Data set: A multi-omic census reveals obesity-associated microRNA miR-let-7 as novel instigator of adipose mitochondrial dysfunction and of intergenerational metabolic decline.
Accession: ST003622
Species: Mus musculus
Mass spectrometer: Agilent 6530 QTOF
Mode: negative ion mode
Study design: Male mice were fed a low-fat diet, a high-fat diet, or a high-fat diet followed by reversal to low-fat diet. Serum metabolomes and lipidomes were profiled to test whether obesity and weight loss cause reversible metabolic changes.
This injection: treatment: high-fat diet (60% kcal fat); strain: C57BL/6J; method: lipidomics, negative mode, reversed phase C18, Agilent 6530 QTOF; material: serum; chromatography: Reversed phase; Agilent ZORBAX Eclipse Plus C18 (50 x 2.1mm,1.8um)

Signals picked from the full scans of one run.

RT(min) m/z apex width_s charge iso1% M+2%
4.59 819.541 1.2e3 7 - - -
4.60 873.541 1.8e3 5 - - -
4.60 227.202 1.6e3 8 - - -
4.61 461.364 1.9e3 6 1 36 -
4.62 684.540 2.3e3 5 - - -
4.62 777.587 2.3e3 2 - - -
4.62 858.585 1.4e3 3 - - -
4.62 849.553 1.2e3 10 - - -
4.63 798.543 1.9e3 7 1 67 48
4.63 1588.113 1.6e3 5 1 101 51
4.63 1256.005 1.5e3 4 1 80 62
4.63 799.538 1.4e3 6 1 64 -
4.63 555.438 1.4e3 16 1 42 -
4.65 876.554 1.3e3 6 - - -
4.66 889.802 1.2e3 3 - - -
4.67 1021.526 1.8e3 8 - - -
4.67 983.527 1.6e3 9 - - -
4.67 997.562 1.6e3 11 - - -
4.67 1214.565 1.1e3 8 - - -
4.68 1603.119 1.5e3 4 1 80 51
4.68 454.120 2.1e3 16 - - -
4.68 1067.527 1.1e3 6 - - -
4.69 970.554 2.7e3 8 1 30 -
4.69 1132.560 2.3e3 9 1 42 -
4.70 1147.524 2.5e3 9 1 67 -
4.70 764.549 2.1e3 6 - - -
4.70 1229.528 1.2e3 8 1 67 -
4.71 711.518 2.7e3 7 - - -
4.71 817.565 1.3e3 5 - - -
4.72 239.098 2.7e3 12 - - -
4.72 1213.562 1.6e3 9 - - -
4.72 121.032 1.6e3 8 - - -
4.72 367.358 1.2e3 11 - - -
4.72 874.553 1.5e3 12 - - -
4.72 411.354 1.4e3 5 - - -
4.73 776.587 3.2e3 8 - - -
4.73 269.248 1.7e3 13 - - -
4.74 559.471 2.3e3 16 - - -
4.74 760.563 1.4e3 4 - - -
4.74 951.581 1.3e3 5 1 67 -
4.75 718.562 2.8e3 7 - - -
4.75 352.215 2.1e3 25 - - -
4.75 475.212 1.8e3 6 - - -
4.75 579.404 1.3e3 9 - - -
4.75 979.578 1.2e3 7 - - -
4.76 897.568 3.2e3 17 - - -
4.76 744.558 2.6e3 19 1 52 -
4.76 857.573 2.3e3 4 1 71 49
4.76 709.510 1.2e3 6 - - -
4.76 719.541 1.2e3 2 - - -
4.77 430.158 2.8e3 14 - - -
4.77 241.218 2.2e3 5 - - -
4.77 837.552 1.8e3 5 - - -
4.77 741.528 1.4e3 6 1 62 -
4.77 417.328 1.3e3 17 - - -
4.77 873.553 1.4e3 10 - - -
4.77 703.004 1.3e3 8 - - -
4.77 749.535 1.2e3 3 - - -
4.77 844.566 1.2e3 8 - - -
4.78 746.576 2.8e3 7 - - -
4.78 225.006 2.6e3 7 - - -
4.78 377.097 2.2e3 7 - - -
4.78 381.231 2.2e3 8 - - -
4.78 792.534 1.9e3 3 - - -
4.78 365.265 1.8e3 7 - - -
4.78 415.303 1.4e3 4 - - -
4.78 490.280 1.3e3 4 - - -
4.78 115.030 1.3e3 6 - - -
4.78 643.380 1.1e3 5 - - -
4.79 297.087 3.2e3 7 - - -
4.79 174.004 3.2e3 9 - - -
4.79 118.972 2.4e3 6 - - -
4.79 212.095 1.9e3 2 - - -
4.79 502.378 1.9e3 8 - - -
4.79 747.567 1.5e3 6 - - -
4.79 200.057 1.4e3 5 - - -
4.79 402.143 1.4e3 6 - - -
4.79 545.410 1.4e3 3 - - -
4.79 320.235 1.4e3 8 - - -
4.79 110.978 1.3e3 5 - - -
4.79 337.305 1.2e3 9 - - -
4.79 349.239 1.2e3 6 - - -
4.80 151.002 3.2e3 10 - - -
4.80 456.997 3.2e3 8 - - -
4.80 359.189 3.2e3 7 - - -
4.80 538.999 2.8e3 8 - - -
4.80 160.063 2.8e3 7 - - -
4.80 627.018 2.7e3 7 - - -
4.80 790.529 2.7e3 3 - - -
4.80 161.048 2.6e3 9 - - -
4.80 365.035 2.5e3 8 - - -
4.80 378.103 2.5e3 8 - - -
4.80 135.032 2.4e3 9 - - -
4.80 483.141 2.4e3 7 - - -
4.80 128.036 2.3e3 8 - - -
4.80 382.136 2.1e3 7 - - -
4.80 186.041 2.1e3 8 - - -
4.80 197.964 2.1e3 12 - - -
4.80 857.556 1.8e3 4 - - -
4.80 447.207 1.6e3 16 - - -
4.80 219.009 1.5e3 13 - - -
4.80 898.580 1.5e3 3 - - -
4.80 481.172 1.4e3 8 - - -
4.80 740.535 1.4e3 8 - - -
4.80 393.167 1.4e3 3 - - -
4.80 249.152 1.3e3 9 - - -
4.80 240.979 1.2e3 11 - - -
4.80 361.234 1.2e3 7 - - -
4.80 913.728 1.2e3 4 - - -
4.80 573.393 1.2e3 4 - - -
4.80 100.042 1.2e3 9 - - -
4.80 386.132 1.1e3 5 - - -
4.80 211.074 1.1e3 6 - - -
4.81 347.151 2.8e3 7 - - -
4.81 335.221 2.8e3 9 - - -
4.81 151.000 2.8e3 6 - - -
4.81 441.255 2.7e3 8 - - -
4.81 363.326 2.6e3 8 - - -
4.81 176.058 2.5e3 8 - - -
4.81 234.979 2.1e3 9 - - -
4.81 359.006 1.9e3 8 - - -
4.81 101.935 1.9e3 10 - - -
4.81 447.039 1.8e3 8 - - -
4.81 417.037 1.8e3 6 - - -
4.81 242.069 1.8e3 3 - - -
4.81 425.261 1.6e3 7 - - -
4.81 435.182 1.6e3 5 - - -
4.81 146.982 1.5e3 8 - - -
4.81 173.046 1.5e3 3 - - -
4.81 156.029 1.5e3 5 - - -
4.81 869.592 1.5e3 6 - - -
4.81 173.082 1.4e3 10 - - -
4.81 583.386 1.4e3 7 - - -
4.81 160.976 1.4e3 11 - - -
4.81 186.113 1.3e3 13 - - -
4.81 455.015 1.3e3 7 - - -
4.81 858.574 1.2e3 3 - - -
4.82 224.032 3.4e3 5 - - -
4.82 387.220 3.2e3 8 - - -
4.82 445.365 3.0e3 9 - - -
4.82 209.007 2.7e3 9 - - -
4.82 139.008 2.5e3 6 - - -
4.82 210.042 2.2e3 6 - - -
4.82 776.563 2.1e3 5 - - -
4.82 297.151 2.1e3 5 - - -
4.82 1440.858 2.0e3 5 1 67 -
4.82 376.179 2.0e3 10 - - -
4.82 539.372 1.8e3 7 - - -
4.82 169.016 1.8e3 8 - - -
4.82 485.279 1.8e3 8 - - -
4.82 533.381 1.7e3 6 - - -
4.82 363.143 1.7e3 8 - - -
4.82 391.181 1.6e3 5 - - -
4.82 464.140 1.4e3 7 - - -
4.82 253.142 1.4e3 20 - - -
4.82 493.376 1.3e3 9 - - -
4.82 104.036 1.3e3 7 - - -
4.82 805.565 1.3e3 3 - - -
4.82 500.381 1.2e3 4 - - -
4.82 869.711 1.2e3 3 - - -
4.82 225.998 1.2e3 4 - - -
4.82 467.308 1.2e3 14 - - -
4.82 834.583 1.2e3 4 - - -
4.82 551.033 3.1e3 7 - - -
4.82 503.374 2.7e3 8 1 50 -
4.82 363.251 2.4e3 12 - - -
4.82 198.031 2.3e3 8 - - -
4.82 712.504 2.3e3 2 - - -
4.82 401.235 2.2e3 6 - - -
4.82 266.152 2.1e3 7 - - -
4.82 621.001 1.9e3 9 - - -
4.82 105.019 1.9e3 7 - - -
4.82 884.565 1.7e3 8 - - -
4.82 403.129 1.7e3 4 - - -
4.82 529.302 1.7e3 6 - - -
4.82 220.085 1.6e3 12 - - -
4.82 449.003 1.6e3 7 - - -
4.82 407.312 1.4e3 6 - - -
4.82 221.075 1.4e3 7 - - -
4.82 221.007 1.3e3 4 - - -
4.82 329.020 1.3e3 8 - - -
4.82 490.285 1.2e3 8 - - -
4.82 261.062 1.2e3 6 - - -
4.82 709.021 1.2e3 10 - - -
4.82 529.460 1.2e3 8 - - -
4.82 419.232 1.1e3 4 - - -
4.83 421.158 3.3e3 8 - - -
4.83 764.569 2.9e3 6 - - -
4.83 795.536 2.2e3 5 - - -
4.83 202.073 1.8e3 9 - - -
4.83 354.208 1.6e3 7 - - -
4.83 221.004 1.6e3 13 - - -
4.83 130.946 1.6e3 9 - - -
4.83 202.035 1.5e3 25 - - -
4.83 821.540 1.4e3 6 - - -
4.83 129.056 1.4e3 11 - - -
4.83 579.414 1.3e3 6 - - -
4.83 765.559 1.2e3 4 - - -
4.83 633.035 1.2e3 8 - - -
4.84 797.538 3.3e3 4 1 56 -
